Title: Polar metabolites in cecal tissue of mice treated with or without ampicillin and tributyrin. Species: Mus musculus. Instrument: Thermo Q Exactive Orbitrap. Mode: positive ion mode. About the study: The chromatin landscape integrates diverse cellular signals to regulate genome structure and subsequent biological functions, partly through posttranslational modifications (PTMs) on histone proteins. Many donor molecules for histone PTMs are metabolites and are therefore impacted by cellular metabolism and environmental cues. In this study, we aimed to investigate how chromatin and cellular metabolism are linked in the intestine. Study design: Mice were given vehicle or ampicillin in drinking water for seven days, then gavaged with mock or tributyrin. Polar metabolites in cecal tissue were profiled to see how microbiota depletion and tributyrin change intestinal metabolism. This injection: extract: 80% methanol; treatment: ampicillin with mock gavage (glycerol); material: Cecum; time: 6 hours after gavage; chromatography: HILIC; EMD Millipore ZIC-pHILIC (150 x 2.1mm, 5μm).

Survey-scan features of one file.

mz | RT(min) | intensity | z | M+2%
236.095 | 4.81 | 1.8e6 | 1 | 4
372.310 | 4.81 | 1.7e6 | 1 | 3
244.191 | 4.81 | 1.2e6 | 1 | -
226.180 | 4.81 | 6.8e5 | 1 | -
496.339 | 4.81 | 1.7e8 | 1 | 5
520.339 | 4.81 | 1.8e7 | 1 | -
494.324 | 4.81 | 3.1e6 | 1 | -
510.355 | 4.81 | 2.9e6 | 1 | 4
480.344 | 4.81 | 1.6e6 | 1 | -
508.376 | 4.81 | 8.7e5 | 1 | -
350.117 | 4.83 | 9.3e5 | 1 | -
218.084 | 4.83 | 8.2e5 | - | -
69.045 | 4.83 | 7.1e5 | - | -
502.292 | 4.84 | 1.9e7 | 1 | -
480.308 | 4.84 | 1.5e7 | 1 | -
482.324 | 4.84 | 1.0e7 | 1 | 4
478.292 | 4.84 | 7.1e6 | 1 | -
526.292 | 4.84 | 6.5e6 | 1 | 13
454.292 | 4.84 | 6.5e6 | 1 | 4
533.325 | 4.84 | 5.1e6 | 1 | 3
466.329 | 4.84 | 4.8e6 | 1 | -
500.276 | 4.84 | 4.5e6 | 1 | -
438.297 | 4.84 | 3.7e6 | 1 | -
480.279 | 4.84 | 3.5e6 | 1 | -
482.360 | 4.84 | 2.8e6 | 1 | 5
464.313 | 4.84 | 2.5e6 | 1 | -
468.308 | 4.84 | 2.5e6 | 1 | -
516.298 | 4.84 | 2.2e6 | 1 | -
498.288 | 4.84 | 2.1e6 | 1 | -
530.323 | 4.84 | 1.3e6 | 1 | -
540.365 | 4.84 | 1.2e6 | 1 | -
452.277 | 4.84 | 1.2e6 | 1 | -
528.309 | 4.84 | 1.1e6 | 1 | -
440.336 | 4.84 | 1.1e6 | - | -
442.352 | 4.84 | 9.8e5 | 1 | -
504.307 | 4.84 | 8.6e5 | 1 | -
444.368 | 4.84 | 8.0e5 | 1 | -
153.066 | 4.86 | 7.6e6 | 1 | -
118.086 | 4.86 | 3.5e6 | 1 | -
241.203 | 4.86 | 1.7e6 | 2 | -
147.076 | 4.86 | 7.6e5 | - | -
440.313 | 4.87 | 1.4e6 | 1 | -
512.334 | 4.87 | 1.4e6 | 1 | -
468.345 | 4.87 | 1.1e6 | 1 | -
298.097 | 4.89 | 6.3e6 | 1 | 4
563.264 | 4.90 | 3.4e6 | 1 | 7
790.557 | 4.90 | 3.1e6 | 1 | 13
788.542 | 4.90 | 1.8e6 | 1 | -
192.069 | 4.92 | 1.1e6 | 1 | 5
134.081 | 5.08 | 1.6e6 | 1 | -
150.112 | 5.30 | 1.9e6 | 1 | -
351.016 | 5.51 | 1.1e6 | 1 | 4
350.117 | 5.51 | 7.1e5 | 1 | 4
526.313 | 5.58 | 7.5e5 | 1 | 4
516.298 | 5.76 | 2.3e6 | 1 | 4
480.277 | 5.76 | 1.9e6 | 1 | -
533.325 | 5.80 | 5.2e6 | 1 | 4
498.288 | 5.80 | 1.3e6 | 1 | 3
462.266 | 5.80 | 1.2e6 | 1 | 4
192.069 | 5.82 | 3.9e6 | 1 | 4
196.076 | 5.82 | 7.0e5 | - | -
335.022 | 5.82 | 6.9e5 | 1 | 5
194.084 | 5.94 | 9.1e5 | - | -
113.034 | 5.97 | 1.7e6 | 1 | -
260.185 | 6.10 | 1.0e6 | 1 | -
241.203 | 6.13 | 2.6e6 | 2 | -
150.112 | 6.16 | 2.7e7 | 1 | -
239.139 | 6.23 | 1.2e6 | - | -
246.170 | 6.64 | 2.8e6 | 1 | 1
528.310 | 6.65 | 9.2e5 | 1 | 3
115.086 | 6.93 | 1.1e6 | 1 | 3
148.042 | 7.03 | 9.2e5 | 1 | -
86.060 | 7.09 | 7.5e5 | 1 | -
136.062 | 7.19 | 1.0e7 | 1 | 1
268.104 | 7.22 | 7.5e7 | 1 | 1
479.192 | 7.22 | 1.8e6 | 1 | 4
232.154 | 7.25 | 1.1e7 | 1 | 1
269.101 | 7.25 | 1.1e6 | - | -
210.133 | 7.25 | 9.0e5 | - | -
489.212 | 7.29 | 1.8e6 | 1 | 3
88.076 | 7.31 | 3.0e6 | - | -
139.050 | 7.35 | 2.8e6 | 1 | -
121.039 | 7.35 | 9.9e5 | 1 | -
90.091 | 7.35 | 6.6e5 | - | -
114.066 | 7.38 | 9.1e7 | 1 | -
227.125 | 7.38 | 4.1e6 | 1 | -
115.063 | 7.38 | 1.1e6 | 1 | 6
335.174 | 7.54 | 2.2e6 | 1 | 4
519.113 | 7.57 | 1.6e6 | 1 | 5
90.055 | 7.60 | 7.0e5 | - | -
222.116 | 7.63 | 1.5e7 | 1 | 4
325.179 | 7.63 | 9.6e5 | 1 | 3
443.224 | 7.64 | 2.2e6 | 1 | 8
686.314 | 7.64 | 7.0e5 | 1 | 15
100.112 | 7.73 | 6.9e5 | - | -
146.027 | 7.76 | 1.0e6 | 1 | 5
153.139 | 7.76 | 7.7e5 | 1 | -
166.072 | 7.79 | 1.5e6 | 1 | -
158.117 | 7.86 | 3.7e6 | 1 | 1
130.159 | 7.89 | 1.7e6 | - | -
61.040 | 8.02 | 4.0e7 | 1 | -
121.072 | 8.02 | 1.5e6 | - | -
218.139 | 8.08 | 5.3e6 | 1 | -
229.155 | 8.24 | 1.5e6 | 1 | -
166.123 | 8.27 | 2.0e6 | 1 | -
137.046 | 8.34 | 1.7e8 | 1 | -
175.002 | 8.34 | 5.6e6 | 1 | 8
273.084 | 8.34 | 3.3e6 | 1 | -
138.043 | 8.34 | 2.3e6 | 1 | -
295.066 | 8.34 | 1.7e6 | 1 | -
159.028 | 8.37 | 5.9e6 | 1 | -
240.109 | 8.37 | 2.3e6 | 1 | -
130.159 | 8.46 | 7.6e5 | - | -
90.055 | 8.50 | 7.2e5 | - | -
503.118 | 8.50 | 1.4e6 | 1 | 5
144.102 | 8.53 | 1.2e7 | 1 | -
76.076 | 8.56 | 1.2e6 | 1 | -
90.055 | 8.62 | 7.7e5 | 1 | -
239.139 | 8.66 | 9.6e5 | - | -
461.108 | 8.76 | 6.8e5 | 1 | 5
112.050 | 8.82 | 3.1e6 | 1 | -
104.107 | 8.82 | 6.9e5 | 1 | -
184.064 | 8.85 | 1.1e6 | 1 | 6
123.055 | 8.85 | 6.8e5 | - | -
86.060 | 8.88 | 1.0e6 | - | -
127.072 | 8.88 | 1.0e6 | - | -
85.028 | 8.88 | 9.2e5 | - | -
134.027 | 8.98 | 2.4e6 | - | -
262.165 | 9.01 | 1.3e6 | 1 | -
171.113 | 9.04 | 3.3e6 | - | -
85.028 | 9.04 | 1.4e6 | - | -
102.127 | 9.04 | 1.2e6 | 1 | -
86.096 | 9.04 | 6.9e5 | - | -
250.051 | 9.07 | 1.0e6 | - | -
104.107 | 9.07 | 9.1e5 | - | -
129.104 | 9.10 | 1.5e6 | - | -
167.093 | 9.10 | 6.5e5 | - | -
166.086 | 9.13 | 6.1e7 | 1 | -
120.081 | 9.13 | 1.1e7 | 1 | -
176.113 | 9.13 | 1.1e7 | - | -
58.065 | 9.17 | 2.7e6 | - | -
85.028 | 9.17 | 2.6e6 | - | -
175.110 | 9.17 | 1.0e6 | - | -
59.073 | 9.17 | 9.1e5 | - | -
72.985 | 9.20 | 1.5e6 | - | -
204.123 | 9.23 | 3.2e8 | 1 | 1
119.083 | 9.23 | 1.1e6 | - | -
118.086 | 9.26 | 3.1e8 | 1 | -
58.065 | 9.26 | 2.6e6 | - | -
72.985 | 9.26 | 2.1e6 | - | -
59.073 | 9.26 | 1.2e6 | - | -
235.165 | 9.26 | 1.1e6 | - | -
90.055 | 9.29 | 8.6e5 | - | -
152.107 | 9.29 | 6.8e5 | - | -
146.117 | 9.32 | 4.5e7 | 1 | -
87.044 | 9.32 | 1.9e6 | - | -
132.102 | 9.42 | 1.4e8 | 1 | -
220.118 | 9.42 | 9.0e6 | 1 | -
92.110 | 9.42 | 2.8e6 | - | -
130.086 | 9.42 | 1.4e6 | 1 | -
173.128 | 9.42 | 9.4e5 | - | -
86.096 | 9.45 | 3.5e7 | 1 | -
139.119 | 9.45 | 1.2e7 | - | -
194.084 | 9.45 | 1.9e6 | 1 | -
72.985 | 9.45 | 8.7e5 | - | -
90.091 | 9.51 | 1.3e6 | - | -
190.107 | 9.55 | 1.6e6 | - | -
86.060 | 9.55 | 9.8e5 | - | -
493.281 | 9.55 | 9.9e5 | 1 | 6
122.096 | 9.58 | 1.3e7 | 1 | -
104.107 | 9.58 | 8.9e5 | - | -
165.076 | 9.61 | 8.8e5 | - | -
537.169 | 9.62 | 1.3e6 | 1 | 5
137.046 | 9.64 | 3.0e7 | 1 | -
559.150 | 9.65 | 2.1e6 | 1 | 5
575.124 | 9.65 | 8.8e5 | 1 | 9
269.088 | 9.67 | 1.1e7 | 1 | -
307.044 | 9.67 | 2.1e6 | 1 | 9
61.040 | 9.67 | 9.7e5 | - | -
144.618 | 9.67 | 7.5e5 | - | -
182.102 | 9.67 | 7.3e5 | - | -
291.070 | 9.71 | 1.2e6 | 1 | -
248.149 | 9.80 | 3.8e6 | 1 | -
132.102 | 9.83 | 1.1e8 | 1 | -
86.096 | 9.83 | 3.5e7 | 1 | -
139.119 | 9.83 | 1.4e7 | 1 | -
138.055 | 9.83 | 1.1e7 | 1 | -
69.070 | 9.83 | 6.9e5 | - | -
92.110 | 9.86 | 3.7e6 | - | -
222.097 | 9.93 | 1.1e6 | - | -
162.076 | 10.06 | 1.0e7 | 1 | 1
130.050 | 10.06 | 7.2e5 | 1 | -
116.070 | 10.09 | 1.0e6 | 1 | -
224.113 | 10.09 | 9.8e5 | 1 | -
141.066 | 10.09 | 7.5e5 | 1 | -
173.128 | 10.12 | 3.1e6 | 1 | -
132.065 | 10.18 | 6.9e5 | - | -
86.060 | 10.21 | 1.3e6 | 1 | -
129.138 | 10.21 | 9.8e5 | 1 | -
114.055 | 10.21 | 8.5e5 | - | -
